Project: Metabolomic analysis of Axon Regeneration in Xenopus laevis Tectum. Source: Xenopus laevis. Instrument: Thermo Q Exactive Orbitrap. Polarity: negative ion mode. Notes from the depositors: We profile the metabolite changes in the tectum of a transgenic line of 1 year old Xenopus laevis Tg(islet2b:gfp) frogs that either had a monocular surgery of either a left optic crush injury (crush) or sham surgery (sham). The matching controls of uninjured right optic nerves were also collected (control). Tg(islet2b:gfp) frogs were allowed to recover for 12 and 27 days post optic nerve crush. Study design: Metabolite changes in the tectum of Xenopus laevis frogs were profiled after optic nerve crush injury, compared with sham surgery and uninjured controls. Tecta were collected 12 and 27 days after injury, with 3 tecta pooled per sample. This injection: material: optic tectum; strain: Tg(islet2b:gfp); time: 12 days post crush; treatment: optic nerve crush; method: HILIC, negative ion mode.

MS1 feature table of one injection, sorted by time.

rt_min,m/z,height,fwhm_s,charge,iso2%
2.23,178.9766,6.3e4,10,1,95
2.24,148.9516,1.2e4,8,-,-
2.24,84.9894,7.7e3,6,-,-
2.26,82.9707,7.0e4,8,-,-
2.26,186.0015,6.5e4,5,-,-
2.26,206.7891,5.8e4,4,-,-
2.26,170.8703,5.8e4,3,-,-
2.26,231.8105,5.4e4,5,-,-
2.26,233.8084,5.2e4,5,-,-
2.26,180.8119,5.1e4,4,-,-
2.26,216.8769,5.0e4,5,-,-
2.26,137.0083,4.6e4,3,-,-
2.26,136.8611,4.2e4,4,-,-
2.26,93.0067,3.9e4,3,-,-
2.26,126.9214,3.7e4,4,-,-
2.26,146.9378,3.6e4,5,-,-
2.26,189.9312,3.6e4,5,-,-
2.26,172.8673,3.6e4,5,-,-
2.26,129.9749,3.0e4,3,-,-
2.26,185.8653,2.9e4,6,-,-
2.26,157.8717,2.7e4,4,-,-
2.26,78.9177,2.3e4,4,-,-
2.26,138.8593,2.3e4,4,-,-
2.26,182.8962,2.0e4,5,-,-
2.26,207.9184,2.0e4,7,-,-
2.26,221.8005,1.8e4,4,-,-
2.26,102.9557,1.7e4,4,-,-
2.26,196.9467,1.7e4,6,-,-
2.26,157.8704,1.7e4,5,-,-
2.26,235.9261,1.7e4,5,-,-
2.26,142.8958,1.6e4,5,-,-
2.26,235.8055,1.5e4,5,-,-
2.26,258.9162,1.5e4,5,-,-
2.26,192.9285,1.4e4,7,-,-
2.26,267.7484,1.4e4,5,1,57
2.26,159.8780,1.2e4,8,-,-
2.26,126.8800,1.0e4,6,-,-
2.26,264.9349,1.0e4,5,-,-
2.26,146.9651,9.9e3,6,-,-
2.26,179.9022,9.8e3,7,-,-
2.26,125.8993,9.7e3,7,-,-
2.26,224.8034,9.5e3,5,-,-
2.26,238.8583,9.4e3,6,-,-
2.26,212.8845,9.0e3,8,-,-
2.26,125.8982,7.2e3,6,-,-
2.26,197.9629,6.0e3,4,-,-
2.26,98.9479,4.5e3,13,-,-
2.26,87.7182,3.4e3,4,-,-
2.30,193.8151,3.7e4,5,-,-
2.30,186.1031,1.9e4,5,-,-
2.31,139.0010,5.7e4,6,-,-
2.33,198.8079,3.1e4,4,-,-
2.37,164.0041,4.5e4,9,1,13
2.37,285.7080,3.5e4,6,-,-
2.37,287.7056,3.0e4,8,-,-
2.37,168.9886,2.1e4,20,-,-
2.37,112.9823,2.0e4,10,-,-
2.37,345.1836,1.6e4,9,1,-
2.37,283.7100,1.4e4,8,-,-
2.37,237.7650,1.3e4,8,-,-
2.37,383.1575,1.3e4,8,1,-
2.37,135.0302,1.2e4,5,-,-
2.37,289.7030,1.1e4,6,-,-
2.37,259.0012,7.4e3,9,-,-
2.37,135.0190,6.6e3,8,-,-
2.37,284.0811,6.0e3,8,-,-
2.37,301.7696,5.3e3,7,-,-
2.37,427.1080,5.3e3,6,-,-
2.37,459.1769,5.2e3,14,-,-
2.37,131.0353,4.6e3,9,-,-
2.37,219.0903,4.5e3,8,-,-
2.37,438.2436,4.4e3,9,-,-
2.38,186.1031,6.6e4,5,1,-
2.38,206.7890,6.5e4,7,-,-
2.38,204.7911,6.0e4,7,-,-
2.38,205.8393,5.9e4,5,-,-
2.38,134.0462,5.8e4,7,-,-
2.38,68.9944,5.7e4,18,-,-
2.38,257.8193,5.4e4,6,-,-
2.38,255.8222,5.3e4,6,-,-
2.38,148.0065,5.2e4,8,-,-
2.38,222.7646,5.0e4,8,-,-
2.38,386.0750,4.2e4,8,-,-
2.38,135.9700,4.2e4,7,-,-
2.38,158.8459,3.9e4,6,-,-
2.38,381.1604,3.8e4,7,-,-
2.38,180.8129,3.8e4,9,-,-
2.38,180.8117,3.8e4,7,-,-
2.38,208.7862,3.8e4,7,-,-
2.38,191.0000,3.7e4,10,-,-
2.38,300.0969,3.2e4,8,1,-
2.38,160.8428,2.9e4,6,-,-
2.38,314.1126,2.7e4,8,1,-
2.38,218.8169,2.6e4,8,-,-
2.38,220.8140,2.6e4,8,-,-
2.38,224.8267,2.4e4,8,-,-
2.38,138.0046,2.4e4,9,-,-
2.38,203.7987,2.4e4,7,-,-
2.38,157.8717,2.2e4,7,-,-
2.38,105.9593,2.2e4,9,-,-
2.38,220.7666,2.2e4,8,-,-
2.38,138.8592,2.1e4,7,-,-
2.38,206.0125,2.0e4,8,-,-
2.38,170.0232,1.8e4,5,-,-
2.38,231.9315,1.7e4,6,-,-
2.38,594.3226,1.6e4,9,-,-
2.38,418.0813,1.5e4,9,1,-
2.38,118.0036,1.5e4,9,-,-
2.38,277.1309,1.4e4,9,-,-
2.38,250.1117,1.3e4,8,-,-
2.38,249.0994,1.3e4,7,-,-
2.38,263.1151,1.2e4,7,-,-
2.38,226.7607,1.2e4,8,-,-
2.38,231.0709,1.1e4,8,-,-
2.38,197.0424,1.0e4,8,-,-
2.38,246.1248,1.0e4,8,-,-
2.38,321.1030,9.7e3,7,-,-
2.38,248.0402,9.7e3,7,-,-
2.38,190.0036,9.6e3,7,-,-
2.38,298.0966,9.6e3,14,-,-
2.38,180.0521,9.0e3,10,-,-
2.38,141.8671,8.5e3,6,-,-
2.38,368.0842,8.1e3,7,-,-
2.38,226.8238,8.0e3,6,-,-
2.38,223.7984,7.7e3,5,-,-
2.38,210.7832,7.5e3,6,-,-
2.38,408.1795,7.3e3,12,-,-
2.38,215.8683,7.0e3,5,-,-
2.38,247.7495,7.0e3,8,-,-
2.38,121.0033,6.9e3,10,-,-
2.38,318.0873,6.2e3,8,-,-
2.38,226.9783,5.6e3,31,-,-
2.38,251.7869,5.5e3,6,-,-
2.38,130.9913,5.1e3,6,-,-
2.38,309.0666,5.1e3,5,-,-
2.38,177.8441,4.5e3,13,-,-
2.38,307.9610,4.4e3,12,-,-
2.38,264.7644,4.1e3,7,-,-
2.38,117.0196,4.0e3,6,-,-
2.38,789.4608,3.8e3,8,-,-
2.38,433.2361,3.7e3,9,-,-
2.38,305.9635,3.7e3,9,-,-
2.38,248.7410,3.5e3,7,-,-
2.38,303.7669,3.4e3,6,-,-
2.38,379.1086,3.2e3,6,-,-
2.38,226.8012,3.1e3,7,-,-
2.38,258.8191,3.1e3,7,-,-
2.40,107.9927,5.2e4,4,-,-
2.40,84.9499,5.1e4,7,-,-
2.40,124.9233,2.7e4,8,-,-
2.40,126.9213,2.5e4,7,-,-
2.40,209.8334,2.5e4,6,-,-
2.40,78.9176,1.5e4,8,-,-
2.40,102.9556,1.1e4,4,-,-
2.40,260.1407,1.1e4,8,-,-
2.40,221.8523,4.3e3,14,-,-
2.42,214.1346,6.4e4,9,1,-
2.42,180.8990,6.2e4,5,-,-
2.42,200.1189,6.1e4,8,1,-
2.42,128.9586,5.6e4,3,-,-
2.42,180.9724,5.1e4,6,-,-
2.42,136.8610,4.7e4,6,-,-
2.42,170.8702,4.6e4,6,-,-
2.42,328.1282,4.5e4,13,1,-
2.42,173.0844,3.2e4,9,1,-
2.42,172.8672,3.1e4,6,-,-
2.42,248.9606,3.0e4,6,-,-
2.42,129.9748,2.5e4,5,-,-
2.42,182.8099,2.4e4,6,-,-
2.42,222.8296,2.1e4,10,-,-
2.42,259.8164,1.8e4,7,-,-
2.42,182.8961,1.6e4,6,-,-
2.42,157.8703,1.6e4,6,-,-
2.42,287.0781,1.6e4,8,1,-
2.42,316.9481,1.4e4,6,-,-
2.42,298.9432,1.3e4,9,-,-
2.42,156.0559,1.2e4,6,-,-
2.42,228.9939,1.2e4,7,-,-
2.42,126.8800,1.1e4,6,-,-
2.42,232.1091,1.1e4,7,-,-
2.42,207.9182,1.0e4,6,-,-
2.42,197.8026,1.0e4,14,-,-
2.42,264.9347,9.8e3,6,-,-
2.42,188.9326,9.6e3,6,-,-
2.42,172.0922,9.3e3,8,-,-
2.42,159.8779,9.1e3,6,-,-
2.42,236.0959,9.1e3,9,-,-
2.42,236.0807,8.4e3,9,-,-
2.42,222.8111,8.4e3,9,-,-
2.42,262.9762,7.7e3,18,-,-
2.42,270.0654,6.3e3,6,-,-
2.42,273.8275,5.9e3,14,-,-
2.42,208.9875,5.7e3,27,-,-
2.42,179.8410,5.3e3,7,-,-
2.42,789.4482,5.0e3,12,-,-
2.42,159.8444,4.9e3,15,-,-
2.42,275.8244,4.9e3,14,-,-
2.42,332.1231,4.4e3,9,-,-
2.42,286.0878,4.2e3,8,-,-
2.42,211.8305,4.0e3,5,-,-
2.42,167.8508,3.9e3,16,-,-
2.42,256.8219,3.6e3,6,-,-
2.42,432.0968,3.5e3,10,-,-
2.42,299.7720,3.1e3,14,-,-
2.42,296.9817,3.0e3,21,-,-
2.42,87.7178,3.0e3,21,-,-
2.44,135.0302,3.2e4,6,-,-
2.44,391.1893,3.0e4,8,-,-
2.44,344.9793,2.3e4,77,-,-
2.44,294.9824,1.5e4,42,-,-
2.44,258.9849,1.4e4,10,-,-
2.44,245.9888,3.6e3,34,-,-
2.44,163.9849,3.6e3,17,-,-
2.47,218.1029,3.4e3,7,-,-
2.49,352.0729,2.9e4,9,-,-
2.49,148.9516,1.5e4,4,-,-
2.49,224.9826,1.0e4,4,-,-
2.51,146.9378,7.2e4,4,-,-
2.51,139.0010,7.2e4,5,-,-
2.51,137.0083,7.1e4,4,-,-
2.51,93.0068,6.9e4,4,-,-
2.51,129.9749,6.7e4,4,-,-
2.51,172.8673,6.2e4,4,-,-
2.51,248.9607,6.1e4,4,-,-
2.51,136.8611,5.8e4,4,-,-
2.51,135.9701,5.7e4,4,-,-
2.51,206.7891,5.5e4,4,-,-
2.51,189.9311,5.4e4,4,-,-
2.51,182.8963,4.4e4,4,-,-
2.51,191.8547,4.4e4,5,-,-
2.51,180.8119,4.0e4,4,-,-
2.51,180.8130,3.9e4,4,-,-
2.51,124.9234,3.8e4,4,-,-
2.51,123.9011,3.6e4,4,-,-
2.51,138.8593,3.5e4,4,-,-
2.51,126.9214,3.4e4,4,-,-
2.51,209.8336,3.0e4,5,-,-
2.51,196.9467,2.8e4,5,-,-
2.51,118.0136,2.7e4,5,-,-
2.51,102.9557,2.7e4,5,-,-
2.51,231.9317,2.7e4,4,-,-
2.51,185.8652,2.6e4,4,-,-
2.51,316.9483,2.6e4,6,-,-
2.51,146.9652,2.5e4,5,-,-
2.51,207.9184,2.5e4,5,-,-
2.51,325.1848,2.4e4,4,1,-
2.51,181.0361,2.4e4,7,-,-
2.51,235.9261,2.3e4,4,-,-
2.51,216.8769,2.3e4,3,-,-
2.51,197.8895,2.3e4,5,-,-
2.51,188.9327,2.3e4,6,-,-
2.51,166.8325,2.2e4,5,-,-
2.51,159.8780,2.2e4,9,-,-
2.51,80.9156,2.1e4,4,-,-
2.51,264.9348,2.0e4,5,-,-
2.51,126.8801,1.9e4,6,-,-
2.51,78.9176,1.9e4,4,-,-
2.51,179.9023,1.8e4,4,-,-
2.51,105.0182,1.8e4,6,-,-
2.51,258.9163,1.8e4,6,-,-
2.51,91.0057,1.8e4,6,-,-
2.51,114.0164,1.7e4,4,-,-
2.51,332.9224,1.6e4,9,-,-
2.51,128.8771,1.4e4,15,-,-
2.51,311.1691,1.4e4,4,-,-
2.51,119.9460,1.4e4,9,-,-
2.51,265.1483,1.4e4,4,-,-
2.51,125.8993,1.3e4,4,-,-
2.51,384.9361,1.3e4,8,-,-
2.51,248.8873,1.2e4,3,-,-
2.51,197.9629,1.1e4,5,-,-
2.51,118.9297,1.1e4,10,-,-
2.51,117.0183,1.1e4,4,-,-
2.51,155.9698,1.0e4,5,-,-
2.51,174.8643,1.0e4,5,-,-
2.51,141.8671,1.0e4,5,-,-
2.51,130.9557,9.6e3,6,-,-
2.51,215.8683,9.6e3,5,-,-
2.51,199.8865,9.5e3,6,-,-
2.51,169.8734,9.4e3,6,-,-
2.51,224.8034,9.1e3,4,-,-
2.51,125.8981,8.7e3,6,-,-
2.51,267.9533,8.5e3,9,-,-
2.51,204.9437,8.4e3,12,-,-
2.51,339.2004,8.3e3,5,-,-
2.51,197.0425,8.1e3,9,-,-
2.51,186.8971,7.6e3,10,-,-
2.51,126.9041,7.5e3,4,-,-
2.51,245.9475,7.4e3,5,-,-
2.51,240.8554,7.2e3,4,-,-
2.51,286.0718,6.7e3,13,-,-
2.51,115.0026,6.2e3,6,-,-
2.51,297.1534,5.7e3,13,-,-
2.51,265.8512,5.7e3,12,-,-
2.51,124.9540,4.9e3,5,-,-
2.51,217.8655,4.8e3,9,-,-
2.51,127.8963,4.6e3,7,-,-
2.51,237.0905,4.2e3,13,-,-
2.51,131.0341,3.9e3,14,-,-
2.51,81.9770,3.9e3,4,-,-
2.51,113.0167,3.4e3,5,-,-
2.51,87.7135,3.1e3,7,-,-
2.51,150.0024,3.0e3,6,-,-
2.59,178.9767,6.3e4,5,1,-
2.59,148.9517,8.9e3,5,-,-
2.59,224.9826,5.8e3,5,-,-
2.61,190.9279,4.0e4,4,-,-
2.61,327.0241,3.4e3,10,-,-
2.63,172.0833,1.3e4,4,-,-
2.65,190.9280,6.6e4,3,-,-
2.65,186.1031,6.0e4,8,-,-
2.65,255.8223,5.7e4,5,-,-
2.65,257.8194,5.3e4,5,-,-
2.65,187.8604,5.0e4,4,-,-
2.65,139.0010,4.7e4,8,-,-
2.65,181.0361,4.7e4,4,-,-
2.65,171.0072,3.5e4,4,-,-
2.65,128.9586,3.4e4,5,-,-
2.65,180.9725,3.4e4,4,-,-
2.65,198.8080,3.0e4,5,-,-
2.65,248.9606,2.5e4,4,-,-
2.65,137.0082,2.2e4,5,-,-
2.65,129.9748,1.7e4,4,-,-
2.65,178.8149,1.6e4,4,-,-
2.65,189.9311,1.4e4,8,-,-
2.65,138.0046,1.2e4,5,-,-
2.65,156.0558,1.1e4,12,-,-
2.65,173.0043,1.0e4,10,-,-
2.65,422.2305,1.0e4,15,-,-
2.65,203.0183,9.0e3,4,-,-
2.65,215.1380,8.8e3,5,-,-
2.65,166.8324,8.1e3,5,-,-
2.65,167.9311,7.2e3,5,-,-
2.65,271.0065,7.0e3,6,-,-
2.65,207.9183,5.8e3,9,-,-
2.65,254.0802,5.6e3,4,-,-
2.65,218.9925,5.4e3,4,-,-
2.65,286.0902,5.0e3,14,-,-
2.65,289.0682,4.9e3,25,-,-
2.65,198.0265,4.7e3,4,-,-
2.65,131.0351,3.0e3,10,-,-
2.71,132.8669,6.3e4,4,-,-
2.71,196.8109,2.0e4,5,-,-
2.71,107.9927,1.1e4,4,-,-
2.73,164.8353,6.1e4,4,-,-
2.73,189.8575,2.3e4,4,-,-
2.73,215.1379,8.2e3,5,-,-
2.73,197.8024,8.1e3,7,-,-
2.73,188.8970,7.1e3,8,-,-
2.73,209.0613,5.2e3,9,-,-
2.73,248.0402,2.9e3,13,-,-
2.77,134.8639,5.2e4,6,-,-
2.77,180.8990,2.2e4,7,-,-
2.77,105.0182,7.9e3,5,-,-
2.78,139.0010,6.4e4,5,-,-
2.78,243.7553,5.7e4,7,-,-
2.78,239.7603,5.6e4,7,-,-
2.78,391.1893,4.1e4,7,-,-
2.78,164.0041,3.4e4,8,-,-
2.78,191.0000,3.1e4,9,-,-
2.78,206.0125,2.7e4,9,-,-
2.78,203.7987,1.9e4,8,-,-
2.78,418.0812,1.8e4,8,-,-
2.78,345.1836,1.8e4,7,-,-
2.78,250.1117,1.6e4,9,-,-
2.78,118.0036,1.6e4,8,-,-
2.78,138.0046,1.5e4,5,-,-
2.78,153.9913,1.5e4,13,-,-
2.78,218.8169,1.5e4,8,-,-
2.78,298.9432,1.3e4,13,-,-
2.78,220.8140,1.3e4,8,-,-
2.78,222.0801,1.3e4,9,-,-
2.78,166.8325,1.2e4,8,-,-
2.78,110.9989,1.2e4,7,-,-
2.78,231.0709,1.0e4,9,-,-
2.78,245.7927,5.4e3,7,-,-
2.78,131.0353,3.3e3,4,-,-
2.80,244.9854,7.1e4,77,-,-
2.80,162.9816,6.3e4,9,-,-
2.80,381.1605,6.2e4,7,1,26
2.80,68.9944,6.1e4,28,-,-
2.80,209.0677,5.9e4,9,-,-
2.80,181.0361,5.8e4,5,-,-
2.80,421.2271,5.7e4,12,-,-
2.80,128.9586,5.2e4,3,-,-
2.80,328.1282,5.0e4,8,1,-
2.80,386.0750,4.9e4,9,1,-
2.80,135.9700,4.7e4,7,-,-
2.80,180.9725,4.6e4,6,-,-
2.80,173.0844,4.5e4,8,-,-
2.80,170.8702,4.5e4,6,-,-
2.80,171.0072,4.0e4,6,-,-
2.80,146.9377,4.0e4,5,-,-
2.80,300.0970,3.4e4,7,-,-
2.80,248.9605,3.2e4,4,-,-
2.80,134.0462,3.2e4,5,-,-
2.80,158.8459,3.1e4,8,-,-
2.80,178.8148,3.1e4,6,-,-
2.80,259.8164,3.1e4,6,-,-
2.80,314.1126,3.0e4,5,-,-
